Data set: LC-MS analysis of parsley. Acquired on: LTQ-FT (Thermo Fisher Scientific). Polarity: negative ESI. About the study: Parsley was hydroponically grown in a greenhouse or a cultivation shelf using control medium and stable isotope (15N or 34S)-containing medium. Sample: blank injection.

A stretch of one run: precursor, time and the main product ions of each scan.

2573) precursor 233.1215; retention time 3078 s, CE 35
215.1841  100%

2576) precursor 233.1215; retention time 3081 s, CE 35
215.1234  100%
217.1677  5%

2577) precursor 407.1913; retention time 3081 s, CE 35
265.1132  23%
311.0995  78%
339.1871  50%
357.1280  27%
361.0387  100%
362.7086  22%
370.1856  28%
371.0738  56%
388.9085  41%
398.3595  37%

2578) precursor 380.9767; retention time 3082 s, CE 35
285.1692  34%
309.2095  60%
313.1237  58%
320.2460  19%
335.2918  100%
337.3746  99%
337.9892  22%
352.3965  78%
362.2276  96%
363.0855  95%

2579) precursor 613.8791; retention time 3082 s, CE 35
378.2593  50%
430.3121  36%
482.0950  43%
517.7346  46%
523.2662  31%
545.1779  30%
546.1255  33%
567.7740  100%
577.9877  34%
595.8829  70%

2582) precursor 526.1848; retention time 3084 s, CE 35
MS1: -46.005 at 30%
353.0366  19%
442.0035  17%
474.0035  24%
480.1124  100%
481.0557  62%
482.1083  36%
490.0565  39%
494.6028  37%
509.1328  18%
516.5389  79%

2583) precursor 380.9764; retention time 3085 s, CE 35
223.2449  17%
285.0691  34%
287.0085  25%
309.1585  20%
335.1843  77%
337.0809  100%
339.3760  15%
345.3258  24%
361.0192  19%
363.2660  62%

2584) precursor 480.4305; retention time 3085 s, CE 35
290.9427  24%
331.0504  27%
363.2574  26%
366.0935  52%
433.9172  100%
439.1985  25%
442.1822  32%
461.9192  48%
463.3133  41%
471.5164  32%

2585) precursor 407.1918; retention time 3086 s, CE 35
259.2529  18%
279.0511  29%
296.1547  12%
309.3010  27%
325.3901  18%
338.9079  25%
360.9966  100%
371.1921  55%
375.0945  16%
389.0992  75%

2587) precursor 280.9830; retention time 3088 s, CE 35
223.2216  10%
234.9354  62%
237.0590  71%
239.2151  6%
250.9505  8%
263.1014  100%
265.1865  85%

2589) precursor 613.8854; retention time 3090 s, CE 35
325.2764  36%
517.3559  75%
539.6182  38%
554.3273  73%
568.1525  80%
569.4794  96%
590.7239  100%
593.3219  91%
596.0546  84%
604.3477  61%

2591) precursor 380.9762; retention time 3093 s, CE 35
235.1001  14%
284.8432  11%
301.2353  22%
313.0858  70%
335.4141  100%
336.2720  16%
336.9830  20%
345.2172  52%
361.3025  51%
363.3542  80%
